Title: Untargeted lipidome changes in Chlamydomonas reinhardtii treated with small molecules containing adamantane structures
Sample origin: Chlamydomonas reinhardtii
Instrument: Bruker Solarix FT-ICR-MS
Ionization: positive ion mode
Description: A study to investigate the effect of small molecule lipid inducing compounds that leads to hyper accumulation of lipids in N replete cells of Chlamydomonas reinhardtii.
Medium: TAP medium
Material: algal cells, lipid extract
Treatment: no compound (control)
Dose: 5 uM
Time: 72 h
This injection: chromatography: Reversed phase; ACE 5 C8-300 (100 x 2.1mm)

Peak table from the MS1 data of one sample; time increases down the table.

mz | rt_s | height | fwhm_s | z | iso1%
790.461 | 1321 | 5.5e6 | 7 | - | -
791.520 | 1321 | 4.5e6 | 5 | - | -
740.407 | 1321 | 2.2e6 | 11 | 1 | 48
904.467 | 1322 | 3.4e6 | 9 | 1 | 56
905.507 | 1323 | 2.1e6 | 9 | - | -
395.262 | 1324 | 4.1e6 | 7 | - | -
790.594 | 1324 | 2.9e6 | 9 | - | -
954.528 | 1325 | 1.1e7 | 11 | 1 | 66
766.669 | 1325 | 2.5e6 | 5 | - | -
954.410 | 1326 | 8.3e6 | 11 | 1 | 59
477.258 | 1326 | 2.8e6 | 11 | 2 | 62
791.502 | 1327 | 1.1e7 | 3 | - | -
954.480 | 1327 | 7.1e6 | 13 | 1 | 63
1703.003 | 1327 | 4.1e6 | 8 | 1 | 91
771.478 | 1327 | 2.1e6 | 11 | 1 | 46
955.583 | 1328 | 9.8e6 | 25 | 1 | 31
752.486 | 1328 | 2.5e6 | 10 | - | -
1702.860 | 1328 | 2.3e6 | 9 | 1 | 84
752.511 | 1328 | 2.2e6 | 11 | 1 | 44
752.460 | 1328 | 1.9e6 | 11 | - | -
1500.953 | 1329 | 2.1e6 | 8 | 1 | 110
588.431 | 1329 | 1.9e6 | 13 | - | -
1514.540 | 1330 | 1.1e7 | 9 | 3 | 185
1515.543 | 1330 | 1.0e7 | 9 | 3 | 194
191.629 | 1330 | 2.3e6 | 6 | - | -
1517.550 | 1330 | 2.0e6 | 9 | 3 | 183
1516.546 | 1331 | 5.4e6 | 9 | 3 | 203
255.502 | 1331 | 3.9e6 | 11 | 3 | 37
757.406 | 1331 | 2.8e6 | 9 | 2 | 90
2264.183 | 1331 | 2.0e6 | 5 | - | -
383.260 | 1331 | 9.7e6 | 12 | 2 | 45
1514.735 | 1331 | 7.3e6 | 9 | 1 | 96
383.251 | 1331 | 6.7e6 | 9 | 2 | 44
587.427 | 1331 | 3.7e6 | 11 | - | -
834.582 | 1331 | 3.2e6 | 9 | 1 | 48
587.389 | 1331 | 2.5e6 | 12 | 1 | 43
647.545 | 1331 | 1.9e6 | 6 | - | -
383.294 | 1332 | 3.8e6 | 8 | 2 | 42
587.455 | 1332 | 3.7e6 | 12 | 1 | 42
255.511 | 1332 | 3.4e6 | 9 | 3 | 38
